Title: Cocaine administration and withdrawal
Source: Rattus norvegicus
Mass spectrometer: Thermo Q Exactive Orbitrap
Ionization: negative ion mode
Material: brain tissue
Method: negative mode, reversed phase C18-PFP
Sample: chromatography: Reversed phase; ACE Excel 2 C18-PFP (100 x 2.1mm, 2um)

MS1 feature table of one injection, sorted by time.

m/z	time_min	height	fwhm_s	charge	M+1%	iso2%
288.1	5.44	8.0e4	1	-	-	-
587.3	5.44	8.0e4	3	1	51	-
583.5	5.44	6.4e4	2	-	-	-
614.5	5.44	5.3e4	2	-	-	-
601.3	5.44	4.9e4	1	-	-	-
911.4	5.45	9.9e4	1	-	-	-
473.4	5.45	1.9e6	2	1	28	10
536.1	5.45	2.6e5	2	-	-	-
538.0	5.45	2.5e5	1	-	-	-
293.3	5.45	2.5e5	2	1	21	10
715.9	5.45	6.9e4	1	-	-	-
267.3	5.46	2.1e5	2	-	-	-
878.3	5.46	8.9e4	2	-	-	-
923.0	5.46	8.6e4	2	-	-	-
549.2	5.46	6.9e4	2	-	-	-
517.3	5.46	5.2e4	2	-	-	-
396.3	5.46	4.2e4	2	-	-	-
562.9	5.47	2.5e7	2	1	26	6
562.1	5.47	3.6e6	2	-	-	-
327.0	5.47	1.5e6	2	1	23	-
612.9	5.47	4.2e5	2	1	29	17
498.4	5.47	1.9e5	2	1	24	17
379.0	5.47	1.3e5	2	-	-	-
897.1	5.47	7.9e4	2	-	-	-
685.1	5.47	4.8e4	4	1	50	-
654.5	5.47	4.7e4	5	-	-	-
281.3	5.47	1.1e8	2	1	17	2
561.2	5.47	7.3e5	2	-	-	-
585.7	5.47	1.9e5	2	-	-	-
627.0	5.47	1.4e5	2	1	35	-
727.0	5.47	6.9e4	2	1	50	-
882.6	5.47	6.9e4	4	-	-	-
658.2	5.47	5.0e4	2	-	-	-
633.6	5.47	4.9e4	3	-	-	-
356.4	5.47	4.7e4	2	-	-	-
729.1	5.48	4.5e4	3	1	42	-
814.1	5.48	4.3e4	2	-	-	-
325.4	5.48	4.0e4	5	-	-	-
551.0	5.48	2.7e5	2	1	46	-
640.3	5.48	2.1e5	2	1	31	-
877.7	5.48	1.2e5	4	-	-	-
718.6	5.48	4.9e4	4	-	-	-
660.6	5.48	4.2e4	2	-	-	-
871.3	5.48	4.0e4	4	-	-	-
269.3	5.49	4.4e6	3	1	17	2
331.3	5.49	4.4e6	2	1	22	3
550.0	5.49	5.8e4	3	-	-	-
351.3	5.49	5.0e4	2	-	-	-
315.1	5.49	4.4e4	3	-	-	-
248.3	5.50	1.8e5	2	1	29	-
302.5	5.50	9.3e4	2	-	-	-
888.2	5.50	5.9e4	8	-	-	-
877.3	5.51	1.5e5	6	1	44	-
319.4	5.51	9.0e4	2	1	34	-
832.7	5.51	5.6e4	7	-	-	-
205.2	5.52	9.5e5	2	1	13	1
450.3	5.52	2.0e5	2	1	23	-
833.6	5.52	1.6e5	5	1	52	-
646.7	5.52	4.7e4	11	-	-	-
307.3	5.52	9.7e5	2	1	23	3
357.4	5.54	9.2e4	2	1	35	-
645.6	5.54	6.8e4	6	-	-	-
651.1	5.54	4.0e4	4	1	34	-
889.3	5.55	7.0e4	6	-	-	-
295.3	5.56	8.7e5	3	1	19	4
760.5	5.56	8.0e4	8	1	56	-
500.3	5.56	2.0e5	2	1	31	9
476.3	5.58	3.6e5	2	1	23	7
318.5	5.58	2.2e7	2	1	19	2
317.7	5.58	6.3e6	2	-	-	-
316.8	5.58	9.7e5	2	-	-	-
637.5	5.58	8.1e5	2	1	31	12
636.5	5.58	6.1e5	2	-	-	-
364.3	5.58	3.9e5	2	1	17	-
635.7	5.58	2.0e5	2	-	-	-
363.3	5.58	1.2e5	2	-	-	-
559.6	5.58	1.1e5	3	1	39	-
315.7	5.58	6.3e4	2	-	-	-
634.8	5.58	6.1e4	2	-	-	-
431.3	5.58	4.7e4	2	-	-	-
345.3	5.59	2.3e5	46	-	-	-
351.3	5.59	4.6e4	3	-	-	-
601.2	5.60	7.4e4	3	-	-	-
685.0	5.60	4.2e4	7	-	-	-
602.2	5.60	2.0e5	2	1	52	8
445.4	5.60	9.0e4	45	-	-	-
353.4	5.60	7.6e4	3	1	33	29
283.3	5.61	3.5e7	2	1	19	2
567.1	5.61	1.2e6	2	1	34	5
328.9	5.61	4.4e5	2	-	-	-
831.5	5.61	8.4e4	2	-	-	-
616.1	5.61	8.4e4	3	1	46	12
629.3	5.61	4.9e4	2	-	-	-
566.2	5.62	2.7e5	2	-	-	-
874.7	5.62	8.8e4	2	-	-	-
615.2	5.62	8.7e4	3	-	-	-
446.5	5.62	5.9e4	5	-	-	-
367.1	5.62	4.2e4	2	-	-	-
578.0	5.63	4.0e4	3	1	33	-
309.3	5.65	7.8e5	2	1	23	4
836.6	5.66	7.7e4	6	-	-	-
855.5	5.66	4.0e4	4	1	56	-
478.3	5.67	1.9e5	2	1	31	-
363.2	5.67	5.2e4	3	1	37	-
297.3	5.69	1.5e5	3	1	21	-
452.3	5.69	1.4e5	2	1	22	-
567.9	5.69	7.4e4	3	-	-	-
554.1	5.69	7.3e4	2	1	49	-
835.6	5.69	1.5e5	6	-	-	-
890.3	5.70	5.2e4	12	-	-	-
796.7	5.73	8.8e4	4	-	-	-
478.4	5.74	1.1e6	2	1	25	5
297.3	5.74	1.7e5	2	1	22	26
561.8	5.74	9.0e4	2	1	27	14
957.1	5.74	6.9e4	2	1	59	-
583.9	5.74	4.3e4	3	1	30	-
604.0	5.75	8.1e4	2	1	33	17
618.0	5.75	6.1e4	2	1	32	-
695.5	5.75	5.1e4	2	1	55	-
796.1	5.76	1.3e5	8	1	33	-
859.6	5.78	6.2e4	6	-	-	-
580.1	5.78	7.4e4	2	1	33	-
594.0	5.78	5.6e4	3	1	45	17
389.2	5.79	3.2e5	2	1	28	8
301.3	5.79	1.1e5	2	1	22	-
406.9	5.79	4.8e4	2	-	-	-
374.9	5.79	4.0e4	2	-	-	-
888.6	5.80	4.6e4	5	-	-	-
459.4	5.81	4.1e4	3	1	33	-
365.2	5.83	1.2e5	2	1	31	10
277.2	5.84	3.6e5	2	1	22	-
394.9	5.84	1.7e5	2	1	27	-
351.0	5.84	1.3e5	3	1	19	-
259.2	5.84	1.1e5	2	1	21	3
808.5	5.86	4.1e4	7	1	46	-
786.4	5.87	1.7e5	6	1	46	15
876.3	5.87	9.0e4	29	-	-	-
311.4	5.88	9.0e5	2	1	22	3
889.2	5.89	6.2e4	13	-	-	-
401.0	5.90	5.6e4	3	1	20	-
253.3	5.91	4.9e5	3	1	17	-
283.3	5.91	1.7e5	4	-	-	-
370.8	5.91	1.5e5	2	1	15	-
356.8	5.91	4.7e4	5	-	-	-
326.9	5.91	1.2e5	2	1	16	-
556.1	5.94	7.2e4	2	1	33	-
570.0	5.94	7.1e4	2	1	28	5
415.2	5.95	7.3e4	3	1	29	-
480.3	5.96	3.9e5	2	1	34	9
367.4	5.96	9.6e4	3	1	30	-
874.8	5.96	6.9e4	12	-	-	-
634.3	5.97	5.5e4	2	-	-	-
861.6	5.97	5.1e4	8	-	-	-
377.0	5.99	1.4e5	2	1	24	3
965.2	5.99	1.1e5	4	1	49	9
409.0	5.99	7.0e4	2	1	26	-
317.2	5.99	6.1e4	2	1	30	-
862.6	5.99	6.0e4	8	-	-	-
391.2	5.99	4.3e5	2	1	29	6
303.3	5.99	4.0e5	2	1	20	6
285.2	5.99	3.2e5	2	1	22	4
420.7	5.99	1.5e5	2	1	17	5
826.1	6.00	4.7e4	11	1	39	-
979.3	6.01	6.6e4	5	1	55	-
849.6	6.01	6.2e4	7	-	-	-
582.1	6.02	1.5e5	2	1	33	12
596.0	6.02	1.2e5	3	1	32	10
659.6	6.02	1.1e5	11	-	-	-
396.8	6.03	2.5e5	3	1	22	11
395.5	6.03	6.3e4	5	-	-	-
282.4	6.03	4.5e4	22	-	-	-
279.3	6.04	7.5e5	3	1	19	-
352.9	6.04	2.4e5	2	1	25	-
742.5	6.04	8.1e4	13	1	59	19
660.7	6.04	6.8e4	14	-	-	-
832.6	6.06	4.2e4	25	-	-	-
807.6	6.06	5.8e4	4	1	75	-
657.6	6.07	5.5e4	9	-	-	-
417.3	6.09	8.0e4	2	1	36	8
636.0	6.09	5.5e4	9	-	-	-
888.6	6.09	4.7e4	9	-	-	-
658.8	6.10	6.5e4	11	-	-	-
648.7	6.12	8.2e4	21	-	-	-
846.3	6.12	4.2e4	17	-	-	-
281.3	6.12	1.8e5	24	-	-	-
885.6	6.13	4.9e4	5	-	-	-
635.2	6.14	1.2e5	2	-	-	-
925.2	6.16	1.8e5	3	1	31	10
634.9	6.17	1.1e5	17	-	-	-
889.1	6.17	8.5e4	6	-	-	-
409.3	6.19	1.5e5	3	1	36	12
305.3	6.19	4.3e4	3	1	19	-
759.6	6.20	5.0e4	25	-	-	-
897.0	6.20	4.0e4	25	-	-	-
875.3	6.20	1.7e5	13	-	-	-
863.6	6.20	9.5e4	4	1	33	6
873.6	6.21	4.4e4	24	-	-	-
874.6	6.21	4.3e4	4	-	-	-
874.8	6.24	4.7e4	1	-	-	-
400.9	6.27	5.6e4	4	1	9	-
